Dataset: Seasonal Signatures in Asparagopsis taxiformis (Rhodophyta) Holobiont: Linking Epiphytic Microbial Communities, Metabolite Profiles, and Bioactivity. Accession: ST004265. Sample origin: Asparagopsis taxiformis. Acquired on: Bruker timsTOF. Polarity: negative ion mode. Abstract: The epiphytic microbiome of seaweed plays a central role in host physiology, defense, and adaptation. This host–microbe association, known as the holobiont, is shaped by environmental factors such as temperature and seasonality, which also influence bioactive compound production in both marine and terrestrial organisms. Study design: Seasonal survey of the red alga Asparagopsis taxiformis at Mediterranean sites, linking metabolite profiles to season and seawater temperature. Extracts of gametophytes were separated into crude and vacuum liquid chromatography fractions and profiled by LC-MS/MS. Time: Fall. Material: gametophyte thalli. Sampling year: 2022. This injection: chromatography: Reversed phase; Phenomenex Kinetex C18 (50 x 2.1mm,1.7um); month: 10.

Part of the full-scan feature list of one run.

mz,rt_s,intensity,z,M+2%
346.8774,176,1.2e3,-,-
140.9660,179,1.5e3,-,-
198.9545,181,1.6e3,-,-
346.8472,183,1.2e3,-,-
322.8637,202,1.7e3,-,-
280.9020,209,1.4e3,-,-
330.8731,222,1.1e3,-,-
312.9025,224,1.4e3,-,-
116.9507,225,1.9e3,-,-
388.8349,226,1.9e3,-,-
255.9018,228,1.4e3,-,-
346.8471,230,1.7e3,-,-
256.8922,230,1.2e3,-,-
346.8774,232,1.2e3,-,-
140.9657,234,1.3e3,-,-
198.9539,235,1.3e3,-,-
280.9026,236,1.4e3,-,-
308.8842,239,1.9e3,-,-
117.9287,240,1.4e3,-,-
174.9928,240,1.3e3,-,-
416.8425,246,1.2e3,-,-
364.8741,247,1.7e3,-,-
235.9055,249,2.0e3,-,-
300.8959,250,1.3e3,-,-
262.9078,251,2.0e3,-,-
206.9379,254,1.3e3,-,-
255.1144,257,2.1e3,-,-
270.9428,257,1.4e3,-,-
341.8697,259,1.6e3,-,-
437.1936,263,2.0e3,-,-
140.9656,263,1.4e3,-,-
361.8668,264,1.6e3,-,-
204.9714,266,1.5e3,-,-
117.9287,269,1.6e3,-,-
311.8927,269,1.5e3,-,-
388.8354,272,1.2e3,-,-
140.9658,276,1.2e3,-,-
206.9387,277,1.3e3,-,-
204.9712,278,1.5e3,-,-
246.9304,280,2.2e3,-,-
344.8784,285,1.9e3,-,-
264.9261,285,1.6e3,-,-
241.0744,288,1.6e3,-,-
361.8665,288,1.3e3,-,-
306.8979,292,2.0e3,-,-
206.9386,293,1.2e3,-,-
352.8646,293,1.2e3,-,-
311.8925,296,1.5e3,-,-
250.7548,299,1.3e3,-,-
173.0458,300,2.3e3,-,-
252.7526,300,1.4e3,-,-
270.9432,301,1.3e3,-,-
100.9733,301,1.2e3,-,-
329.2339,304,2.5e3,-,-
299.0451,306,1.8e3,-,-
206.9379,306,1.2e3,-,-
456.8349,311,1.4e3,-,-
209.0856,313,1.4e3,-,-
301.0526,315,2.3e3,-,-
446.6465,322,2.3e3,-,-
546.1469,324,1.3e3,-,-
586.1402,325,1.5e3,-,-
500.1248,326,1.5e3,-,-
182.9888,337,1.7e3,-,-
488.5990,338,2.3e3,-,-
544.5768,338,1.7e3,-,-
182.8251,338,1.3e3,-,-
498.5880,339,1.9e3,-,-
333.2072,341,1.8e3,-,-
144.9650,341,1.6e3,-,-
116.9508,342,1.4e3,-,-
536.5849,344,1.7e3,-,-
201.0258,344,1.4e3,-,-
364.8749,347,2.3e3,-,-
397.8607,347,1.5e3,-,-
100.9731,347,1.3e3,-,-
367.8834,348,1.3e3,-,-
416.8990,350,1.2e3,-,-
291.8964,351,2.4e3,-,-
246.9428,353,1.4e3,-,-
344.8784,355,2.1e3,-,-
248.0812,358,2.2e3,-,-
519.1505,358,1.6e3,-,-
310.9358,360,1.8e3,-,-
497.1680,361,1.9e3,-,-
367.8833,361,1.6e3,-,-
352.8643,364,2.1e3,-,-
245.1553,364,2.0e3,-,-
417.8575,365,1.8e3,-,-
308.1872,366,1.7e3,-,-
311.2236,366,1.5e3,-,-
204.9710,367,1.7e3,-,-
376.9073,368,2.0e3,-,-
311.8927,372,2.0e3,-,-
184.9682,372,1.5e3,-,-
269.2126,373,2.5e3,-,-
144.9650,373,1.5e3,-,-
546.8261,375,1.6e3,-,-
246.9427,375,1.5e3,-,-
522.8069,375,1.4e3,-,-
416.8997,376,1.7e3,-,-
236.1057,376,1.3e3,-,-
456.8352,380,2.4e3,-,-
241.2177,380,1.8e3,-,-
612.7974,383,2.0e3,-,-
315.2547,384,2.2e3,-,-
347.8872,384,2.0e3,-,-
116.9509,385,1.2e3,-,-
166.9576,387,2.2e3,-,-
270.9431,387,1.9e3,-,-
236.1059,388,1.2e3,-,-
246.8988,390,2.0e3,-,-
431.1715,398,2.2e3,-,-
513.0788,398,1.7e3,-,-
465.0923,398,1.6e3,-,-
423.1405,398,1.5e3,-,-
119.0500,399,1.5e3,-,-
467.0899,401,1.5e3,-,-
612.7981,404,1.5e3,-,-
575.2516,405,2.2e3,-,-
551.2404,407,2.4e3,-,-
194.9062,410,2.5e3,-,-
434.8462,410,1.5e3,-,-
500.8167,410,1.2e3,-,-
276.1415,411,1.7e3,-,-
352.8643,412,1.3e3,-,-
351.1613,414,2.4e3,-,-
457.1261,414,2.4e3,-,-
669.2342,414,2.1e3,-,-
293.2127,418,1.9e3,-,-
317.2126,418,1.1e3,-,-
745.2049,422,2.4e3,-,-
681.2519,422,1.5e3,-,-
236.1056,422,1.3e3,-,-
299.0450,424,2.3e3,-,-
655.2149,424,2.3e3,-,-
593.2378,424,2.3e3,-,-
525.2225,424,1.7e3,-,-
613.2434,425,2.3e3,-,-
683.2319,425,2.2e3,-,-
615.2240,425,2.2e3,-,-
471.1426,429,1.8e3,-,-
449.1591,429,1.4e3,-,-
607.3170,432,2.2e3,-,-
651.3434,432,2.2e3,-,-
235.1347,433,2.1e3,-,-
569.3187,434,1.5e3,-,-
288.2269,435,1.6e3,-,-
117.9288,436,2.3e3,-,-
350.8708,436,1.9e3,-,-
246.8987,436,1.4e3,-,-
291.1646,437,2.3e3,-,-
394.8516,437,1.5e3,-,-
310.8781,439,2.0e3,-,-
416.8429,439,1.5e3,-,-
144.9754,440,1.4e3,-,-
440.8609,441,2.3e3,-,-
379.1930,443,2.3e3,-,-
683.3336,444,1.8e3,-,-
328.8807,444,1.6e3,-,-
485.1580,444,1.3e3,-,-
166.9576,447,1.9e3,-,-
737.3323,450,1.8e3,-,-
803.3049,451,1.8e3,-,-
461.2910,454,2.3e3,-,-
437.2908,455,2.4e3,-,-
645.3428,455,1.6e3,-,-
419.1518,458,1.9e3,-,-
718.3145,458,1.3e3,-,-
367.1628,458,1.1e3,-,-
313.2392,459,1.7e3,-,-
246.8985,468,1.9e3,-,-
134.9732,473,1.4e3,-,-
327.2908,476,2.3e3,-,-
887.4819,477,1.9e3,-,-
236.1055,478,1.2e3,-,-
787.2905,483,2.1e3,-,-
419.1519,488,2.2e3,-,-
367.1630,488,1.3e3,-,-
884.5610,490,2.0e3,-,-
823.5364,493,1.9e3,1,-
471.3482,497,2.4e3,-,-
221.1552,497,1.2e3,-,-
433.3328,503,2.1e3,-,-
345.2833,503,1.3e3,-,-
443.1419,504,2.5e3,-,-
871.4884,509,1.8e3,-,-
276.8000,513,1.2e3,-,-
487.1926,515,1.7e3,-,-
433.3326,516,2.0e3,-,-
489.2687,516,1.6e3,-,-
134.9733,517,1.9e3,-,-
545.3887,517,1.5e3,-,-
468.2340,519,1.4e3,-,-
819.5263,519,1.4e3,-,-
773.5206,520,1.3e3,-,-
535.4061,521,1.2e3,-,-
184.8636,522,1.3e3,-,-
781.4683,525,1.9e3,-,-
469.2387,525,1.8e3,-,-
